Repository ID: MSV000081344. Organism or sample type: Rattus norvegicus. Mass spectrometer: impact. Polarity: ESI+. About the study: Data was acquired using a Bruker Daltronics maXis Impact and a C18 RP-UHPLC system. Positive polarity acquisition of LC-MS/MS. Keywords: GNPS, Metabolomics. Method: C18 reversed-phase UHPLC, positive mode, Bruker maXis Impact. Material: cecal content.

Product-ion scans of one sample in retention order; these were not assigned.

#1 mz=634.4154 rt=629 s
strong (>30%): 634.4133
medium (5-30%): 99.0779 117.0884 447.2831 463.2776 505.3216 563.3625 621.4097
weak (<5%): 175.1304 313.1886 371.2383 380.2416 388.2394 389.2423 405.2358 467.3018 504.3168 521.3175

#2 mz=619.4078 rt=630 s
strong (>30%): 539.9945 619.4044
medium (5-30%): 117.0900 175.1329 331.9507 389.2426 393.9608 413.9696 415.9631 419.2533 447.2827 455.9767 475.9825 477.9783 505.3288 558.0037 563.3618 616.5722

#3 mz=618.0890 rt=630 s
strong (>30%): 477.9806 539.9947 615.5696
medium (5-30%): 99.0773 117.0884 175.1286 361.2124 389.2463 393.9599 413.9616 447.2849 455.9768 475.9826 505.3240 558.0032 563.3599 593.3779 616.5703

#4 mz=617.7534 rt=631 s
strong (>30%): 389.2432 475.9816 477.9810 539.9931 558.0056 563.3669 615.5683
medium (5-30%): 87.0420 99.0773 117.0881 393.9659 395.2384 415.9618 419.2516 447.2825 455.9792 477.2964 505.3216

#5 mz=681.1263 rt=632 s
strong (>30%): 117.0882 133.0833 157.1213 175.1295 233.1699 361.2125 621.4026 651.4119 665.4177 677.4395 678.1069 678.4334 678.7675 679.4420
medium (5-30%): 375.2271 505.3223 563.3638 678.9357

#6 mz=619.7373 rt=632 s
strong (>30%): 539.9930 619.7401
medium (5-30%): 117.0882 175.1292 331.9453 389.2451 393.9626 413.9693 415.9649 447.2825 455.9739 475.9825 477.9797 505.3249 540.9973 558.0033 563.3601
weak (<5%): 351.9564

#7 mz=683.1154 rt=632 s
strong (>30%): 683.1119
medium (5-30%): 117.0877 175.1294 447.2854
weak (<5%): 99.0777 133.0831 157.1170 190.8976 405.2437 419.2527 424.2604 431.2632 439.2708 461.2855 521.3216 563.3669 667.4072 680.4489

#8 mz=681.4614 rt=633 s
strong (>30%): 99.0772 115.0736 117.0879 133.0842 175.1302 233.1715 391.2239 424.2653 447.2858 563.3610 621.4089 651.4158 678.0992 678.4373 679.4397
medium (5-30%): 190.9009 419.2529 505.3165

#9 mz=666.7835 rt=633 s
strong (>30%): 115.0726 117.0891 175.1294 233.1675 361.2117 419.2551 424.2649 433.2669 482.3087 507.3026 593.3746 651.4099 663.4316 663.7676 664.0958 664.4334
medium (5-30%): 99.0769 157.1205

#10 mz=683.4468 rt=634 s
strong (>30%): 683.4468
medium (5-30%): 117.0895 151.0825 175.1296 190.8985 377.2065 380.2373 389.2451 433.2667 447.2833 505.3218 563.3599 607.3894 621.3997 679.4490
weak (<5%): 133.0822 157.1189 461.2881

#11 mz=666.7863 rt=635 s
strong (>30%): 87.0424 99.0768 117.0893 157.1191 175.1297 375.2288 389.2412 447.2882 449.2662 491.3120 505.3198 526.3331 607.3888 621.4020 663.4223 663.7696 664.1059 664.4289

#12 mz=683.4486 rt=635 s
strong (>30%): 683.4448
medium (5-30%): 115.0734 117.0895 175.1296 374.2203 389.2438 432.2587 435.2507 447.2867 461.2802 490.3026 519.3350 621.4149 679.4504
weak (<5%): 99.0770 133.0831 157.1185 493.2889

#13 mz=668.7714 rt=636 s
strong (>30%): 668.7709
medium (5-30%): 117.0882 157.1189 175.1311 233.1735 313.1901 389.2433 402.2523 439.2742 447.2795 497.3090 505.3220 563.3595 621.4028
weak (<5%): 89.0591 99.0775 467.2975 477.2902

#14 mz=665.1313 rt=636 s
strong (>30%): 87.0419 115.0732 117.0875 133.0824 157.1195 175.1292 389.2440 409.2579 410.2537 439.2773 447.2878 505.3208 507.3011 563.3668 621.4058 623.3890 663.0966 663.4272

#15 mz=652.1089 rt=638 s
strong (>30%): 99.0783 115.0735 117.0874 133.0823 157.1001 175.1297 215.1421 389.2419 405.2366 447.2810 475.2911 491.3097 505.3213 535.3398 563.3650 621.4027 637.4001 649.0866

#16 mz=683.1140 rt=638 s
strong (>30%): 683.1098
medium (5-30%): 117.0880 175.1283 190.8991 377.2019 447.2833 461.2820 679.4403
weak (<5%): 380.2351 389.2397 403.2408 432.2598 438.2773 490.2986 493.2893 505.3251 563.3629 667.4054

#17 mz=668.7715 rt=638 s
strong (>30%): 668.7695
medium (5-30%): 99.0779 175.1302 389.2448 410.2466 439.2661 447.2841 468.2876 497.3118 505.3206 563.3607 621.4061
weak (<5%): 186.1207 380.2396 391.2224 410.7497 449.2668 623.3896

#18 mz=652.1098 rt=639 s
strong (>30%): 87.0416 99.0775 115.0743 117.0868 175.1283 186.1201 347.1983 380.2405 389.2450 405.2368 433.2694 447.2836 463.2761 505.3233 563.3590 579.3602 621.4046 637.4000

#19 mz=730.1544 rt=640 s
strong (>30%): 87.0423 99.0779 115.0739 117.0878 133.0851 157.1216 158.9629 175.1277 449.2619 468.2934 477.2897 609.3693 651.4138 709.4554 726.4658 726.8011 727.1389 727.4708

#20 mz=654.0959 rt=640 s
strong (>30%): 654.0958
medium (5-30%): 117.0870 388.2352 389.2426 405.2338 446.2719 447.2846 475.7969 505.3191 521.3161 637.3984
weak (<5%): 115.0729 157.1189 175.1294 359.2155 375.2287 431.2718 621.4097

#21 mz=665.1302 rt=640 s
strong (>30%): 99.0780 117.0881 175.1296 186.1188 233.1692 389.2420 391.2228 410.2537 447.2808 505.3211 507.2992 526.3258 555.3455 563.3632 565.3430 621.4021 663.0870 663.4290

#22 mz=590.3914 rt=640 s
strong (>30%): 587.5368 590.3879
medium (5-30%): 117.0866 175.1287 310.3011 389.2418 409.2584 447.2804 505.3164 588.5405
weak (<5%): 322.1999 327.3308 331.2002 371.2373 380.2377 438.2841 563.3631 588.4127

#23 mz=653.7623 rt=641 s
strong (>30%): 653.7603
medium (5-30%): 389.2428 447.2828 505.3219
weak (<5%): 117.0887 133.0832 175.1304 359.2180 405.2398 409.2594 417.2528 438.2808 446.2818 463.2789 475.2951 521.3181 563.3613 621.4033

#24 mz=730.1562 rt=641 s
strong (>30%): 115.0720 117.0882 133.0843 157.1164 175.1290 233.1703 349.1750 432.2664 433.2686 446.2800 447.2747 475.2961 505.3173 621.3944 726.4614 726.7900 727.1432 727.4750

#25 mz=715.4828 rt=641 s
strong (>30%): 81.0288 87.0431 115.0748 117.0880 175.1302 177.1097 233.1691 355.0645 419.2473 477.2939 491.3059 579.3569 623.3837 681.4202 712.1272 712.4623 712.7927 713.1221

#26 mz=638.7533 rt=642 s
strong (>30%): 638.7508
medium (5-30%): 117.0882 361.2110 447.2804 505.3222 511.3231 563.3682
weak (<5%): 108.0827 115.0732 175.1273 366.2239 380.2426 389.2492 395.2458 419.2557 438.2805 453.2828 621.4063

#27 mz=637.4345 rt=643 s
strong (>30%): 115.0735 117.0878 175.1302 233.1694 288.1872 313.1914 389.2415 419.2542 424.2620 447.2855 453.2866 477.2941 505.3239 535.3304 593.3743 621.4116 634.3996 634.8981

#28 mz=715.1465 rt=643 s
strong (>30%): 87.0424 89.0550 99.0780 115.0717 117.0882 133.0821 157.1189 175.1287 389.2410 419.2543 491.3067 505.3224 535.3315 711.4391 711.7913 712.1279 712.4557 712.8007

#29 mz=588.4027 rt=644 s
strong (>30%): 117.0879 175.1292 331.2029 389.2445 447.2803 448.2905 505.3264 563.3801
medium (5-30%): 184.8837 310.2967 351.2171 380.2363 496.3179

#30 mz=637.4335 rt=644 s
strong (>30%): 117.0890 157.1187 175.1281 313.1901 351.2171 361.2149 389.2419 395.2439 419.2519 424.2589 438.2767 447.2838 477.2949 505.3229 535.3300 563.3651 593.3734 621.4022

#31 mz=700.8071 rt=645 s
strong (>30%): 117.0872 133.0823 157.1185 175.1268 233.1687 355.0603 388.2424 405.2356 417.2534 419.2550 435.2437 453.2827 475.2981 609.3598 697.4418 697.7866 698.1152 698.4562

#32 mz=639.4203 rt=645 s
strong (>30%): 639.4185
medium (5-30%): 117.0891 175.1302 389.2406 419.2526 424.2602 438.2768 447.2813 453.2825 477.2914 482.3034 505.3213 563.3627 621.4037
weak (<5%): 233.1688 361.2098 409.2619 467.2969

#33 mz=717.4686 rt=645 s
strong (>30%): 717.4677
medium (5-30%): 117.0868 133.0827 175.1284 389.2453 447.2824 505.3254 512.3082 679.4417 711.4427
weak (<5%): 89.0570 99.0781 157.1190 363.1914 367.2131 563.3638 595.3501 621.4108

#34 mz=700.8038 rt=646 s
strong (>30%): 87.0416 99.0779 117.0880 157.1209 175.1291 233.1668 433.2679 447.2839 497.3147 505.3227 549.3436 563.3623 593.3674 679.4355 697.4541 697.7834 698.1233 698.4532

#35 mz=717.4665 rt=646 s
strong (>30%): 717.4665
medium (5-30%): 99.0787 117.0888 175.1303 186.1195 367.2132 389.2406 396.2287 447.2793 483.2928 541.3297 679.4424 711.4309
weak (<5%): 115.0713 173.0948 313.1911 363.1935 563.3586

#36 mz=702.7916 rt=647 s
strong (>30%): 702.7915
medium (5-30%): 99.0784 115.0723 117.0876 133.0819 157.1195 175.1284 380.2377 389.2448 438.2793 447.2802 468.2889 505.3203 548.3409
weak (<5%): 87.0416 377.2059 519.3202 621.4046

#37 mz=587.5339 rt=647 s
strong (>30%): 587.5338
weak (<5%): 157.1022 158.9610 186.1176 389.2442 438.7789 447.2727 505.3202 563.3686

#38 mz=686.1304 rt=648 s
strong (>30%): 99.0794 108.0823 115.0723 117.0873 175.1291 190.8963 233.1712 361.2087 395.2427 419.2560 505.3163 535.3324 621.4003 681.4188 682.6880 682.7753 683.1075 683.4384

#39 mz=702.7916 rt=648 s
strong (>30%): 702.7910
medium (5-30%): 117.0877 432.2641 447.2847 461.2722 505.3177 679.4418
weak (<5%): 99.0776 157.1189 175.1286 255.1484 374.2179 389.2407 490.2991 519.3214 548.3424 609.3660 621.4114

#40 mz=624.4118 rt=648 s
strong (>30%): 622.0123
medium (5-30%): 539.9894 624.4073
weak (<5%): 475.9841 477.9764 557.9991

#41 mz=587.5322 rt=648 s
strong (>30%): 587.5336
weak (<5%): 117.0875 190.8974 389.2390 447.2769 467.2993 503.3114 505.3219 525.3411 585.3850

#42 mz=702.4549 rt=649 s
strong (>30%): 702.4550
medium (5-30%): 117.0883 447.2818
weak (<5%): 115.0730 133.0840 151.0809 175.1290 377.2046 380.2425 403.2426 409.2589 432.2586 461.2787 490.2989 505.3260 563.3576 621.4018 679.4460

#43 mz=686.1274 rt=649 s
strong (>30%): 115.0723 117.0883 157.1199 175.1284 177.1081 186.1211 190.8982 389.2386 438.2725 447.2749 505.3225 563.3618 621.4044 665.4266 679.4426 682.4276 683.1063 683.4423

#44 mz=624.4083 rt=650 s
strong (>30%): 622.0118 624.4082
medium (5-30%): 539.9937
weak (<5%): 393.9624 447.2809 455.9735 475.9858 477.9763 558.0020

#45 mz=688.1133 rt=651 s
strong (>30%): 688.1147
medium (5-30%): 117.0878 175.1284 190.8976 410.2458 438.2745 439.2659 447.2790 468.2880 681.4194
weak (<5%): 380.2386 389.2423 497.3041 505.3187 526.3289 563.3573 621.4061 679.4420

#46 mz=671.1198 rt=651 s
strong (>30%): 108.0838 117.0889 157.1184 175.1284 388.2339 389.2387 446.2694 447.2814 475.2969 505.3217 533.3327 535.3347 579.3563 621.4000 637.4080 668.1001 668.4330 668.7703

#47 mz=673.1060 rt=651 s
strong (>30%): 673.1042
medium (5-30%): 389.2398 447.2819 505.3255
weak (<5%): 115.0717 117.0871 133.0835 157.1188 175.1283 380.2344 419.2591 433.2701 446.2773 491.3065 504.3163 563.3620 637.4000 671.4257

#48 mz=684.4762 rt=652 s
strong (>30%): 99.0766 117.0874 157.1197 175.1303 233.1680 389.2403 409.2586 410.2470 439.2646 447.2810 468.2910 505.3180 563.3628 621.4028 623.3845 679.4396 682.0999 682.4344

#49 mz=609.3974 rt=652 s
strong (>30%): 609.3982
medium (5-30%): 389.2393 447.2809 563.3633
weak (<5%): 87.0425 107.9614 117.0889 282.2741 299.3013 313.1935 331.2012 342.2207 371.7349 380.2368 409.2572 438.2776 467.2972 505.3251

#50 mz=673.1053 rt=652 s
strong (>30%): 673.1047
medium (5-30%): 117.0875 157.1180
weak (<5%): 108.0822 115.0721 133.0829 175.1283 373.2281 388.2313 389.2404 405.2351 417.2542 438.2733 447.2807 504.3152 505.3207 563.3621 579.3585

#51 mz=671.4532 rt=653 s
strong (>30%): 117.0874 157.1189 175.1286 186.1200 233.1684 389.2387 405.2343 409.2561 417.2528 433.2616 446.2729 447.2802 505.3210 563.3588 621.4020 637.3917 668.4354 669.4371

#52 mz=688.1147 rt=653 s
strong (>30%): 688.1135
medium (5-30%): 117.0868 190.8971 381.2228 389.2413 417.2540 438.2752 447.2834 468.2929 505.3188 526.3257 563.3611 621.3969
weak (<5%): 157.1182 409.2563 439.2644 449.2635 679.4429

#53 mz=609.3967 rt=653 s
strong (>30%): 609.3976
medium (5-30%): 117.0872 447.2796 505.3184
weak (<5%): 107.9636 115.0715 175.1307 197.1112 282.2741 310.3043 313.1895 380.2371 389.2409 409.2581 438.2771 448.2858 467.2970 563.3570

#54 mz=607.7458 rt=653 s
strong (>30%): 117.0864 157.1013 157.1161 175.1295 313.1904 331.2028 380.2368 389.2415 409.2555 438.2736 447.2820 467.3038 496.3223 505.3221 563.3607
medium (5-30%): 371.2288 409.7560 564.3560

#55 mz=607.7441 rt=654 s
strong (>30%): 99.0775 107.9644 117.0865 175.1284 186.1207 331.2040 371.2299 380.2331 380.7384 389.2391 409.2524 438.2777 447.2799 448.2855 467.2978 505.3191 563.3611 605.3779

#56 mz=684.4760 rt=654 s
strong (>30%): 115.0711 117.0877 175.1280 233.1662 391.2212 409.2531 409.7589 439.2703 447.2743 449.2566 468.2870 497.3001 505.3178 563.3588 621.4013 679.4454 681.4172 682.4374

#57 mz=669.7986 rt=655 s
strong (>30%): 99.0781 115.0730 117.0875 175.1300 388.2335 389.2412 405.2316 409.2526 417.2542 446.2720 447.2810 463.2756 475.2964 504.3114 505.3205 563.3603 621.3955 637.3925

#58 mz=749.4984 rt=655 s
strong (>30%): 99.0786 115.0728 117.0878 133.0823 157.1181 175.1275 424.2612 447.2533 519.3182 535.3264 549.3451 621.4059 745.8052 746.1450 746.4800 746.8036
medium (5-30%): 233.1675 425.2436

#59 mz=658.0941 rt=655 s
strong (>30%): 658.0931
medium (5-30%): 117.0867 447.2812 505.3166
weak (<5%): 115.0715 175.1285 371.2265 380.2360 389.2367 395.2434 419.2522 424.2599 453.2752 477.2910 482.3047 563.3569 621.3969 651.4077

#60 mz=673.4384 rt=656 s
strong (>30%): 673.4380
medium (5-30%): 117.0872 347.1931 380.2379 389.2390 417.2535 446.2748 447.2789 463.2755 475.2937 505.3201 621.4009
weak (<5%): 99.0769 405.2338 467.2968 504.3125 563.3575 637.3927

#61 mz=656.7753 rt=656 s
strong (>30%): 117.0868 157.1198 175.1296 233.1683 361.2088 419.2547 438.2711 447.2792 453.2776 477.2864 482.3004 505.3247 563.3589 593.3648 621.3998 651.4114 653.7532 654.0900

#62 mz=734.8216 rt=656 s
strong (>30%): 87.0410 89.0535 115.0702 117.0869 133.0828 175.1279 177.1080 389.2369 405.2339 475.2963 505.3215 518.3170 665.4328 731.1306 731.4698 731.8030 732.1332 732.4714

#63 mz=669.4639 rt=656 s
strong (>30%): 87.0405 117.0872 175.1278 389.2390 405.2363 417.2497 438.7773 446.2739 447.2782 463.2735 475.2928 504.8176 505.3202 563.3606 579.3559 621.4003 637.3953 667.4223

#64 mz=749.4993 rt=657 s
strong (>30%): 99.0756 115.0732 117.0872 175.1278 389.2326 418.2401 447.2732 505.3127 563.3566 621.3982 746.1444 746.4761
medium (5-30%): 233.1660 463.2820 476.2801 737.4727 747.1385 747.4603

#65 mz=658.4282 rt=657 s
strong (>30%): 658.4269
weak (<5%): 117.0867 175.1271 233.1703 389.2390 395.2394 419.2479 424.2594 438.2768 447.2787 453.2814 477.2898 505.3159 511.3175 535.3285 563.3567 621.3987 651.4082

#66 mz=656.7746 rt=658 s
strong (>30%): 99.0783 117.0885 157.1206 380.2317 389.2383 395.2415 419.2498 438.2749 447.2800 453.2794 477.2877 505.3165 535.3288 563.3576 593.3727 621.3990 651.4102 653.4166

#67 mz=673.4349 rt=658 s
strong (>30%): 673.4357
medium (5-30%): 117.0870 175.1286 380.2338 388.2315 389.2365 405.2344 417.2518 446.2712 447.2801 463.2691 505.3169 521.3121 563.3594 621.4034
weak (<5%): 99.0762 313.1906 637.3917

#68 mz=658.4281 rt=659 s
strong (>30%): 658.4265
medium (5-30%): 447.2810
weak (<5%): 99.0765 117.0869 157.1182 175.1275 366.2231 389.2397 424.2590 438.2747 453.2778 467.2892 477.2901 505.3187 563.3589 593.3678 621.3992 651.4093

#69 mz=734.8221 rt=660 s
strong (>30%): 99.0774 115.0726 117.0881 133.0817 157.1187 175.1285 233.1689 389.2372 433.2618 447.2790 461.2792 467.2964 505.3176 541.3246 563.3605 621.3982 679.4358 711.4355

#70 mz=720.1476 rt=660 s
strong (>30%): 117.0867 157.1171 175.1281 177.1104 186.1165 433.2619 447.2795 463.2731 477.2914 505.3204 549.3454 563.3549 621.3970 681.4273 716.7867 717.1291 717.4678 717.8002

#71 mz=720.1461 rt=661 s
strong (>30%): 87.0404 99.0765 115.0709 117.0881 157.1185 389.2402 432.2555 433.2603 447.2779 477.2881 490.2935 491.3015 505.3193 563.3578 667.3926 679.4348 716.7849 717.1282

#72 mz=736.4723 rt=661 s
strong (>30%): 736.4733
medium (5-30%): 99.0769 117.0875 175.1282
weak (<5%): 115.0719 133.0826 157.1174 173.0919 233.1681 389.2394 396.2249 447.2778 454.2711 505.3181 512.3090 563.3575 621.3979 679.4365

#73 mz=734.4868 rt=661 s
strong (>30%): 117.0876 133.0821 175.1269 363.1847 380.2379 389.2363 396.2246 447.2834 454.2661 512.3109 563.3549 570.3492 621.3971 653.3864 679.4344 730.7877 731.1279 731.4645

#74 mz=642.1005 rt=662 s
strong (>30%): 115.0711 117.0860 373.2320 389.2394 431.2593 433.2628 447.2782 460.2812 491.3027 505.3151 518.3232 549.3418 563.3458 607.3806 621.3992 638.6594 638.7409 639.0818
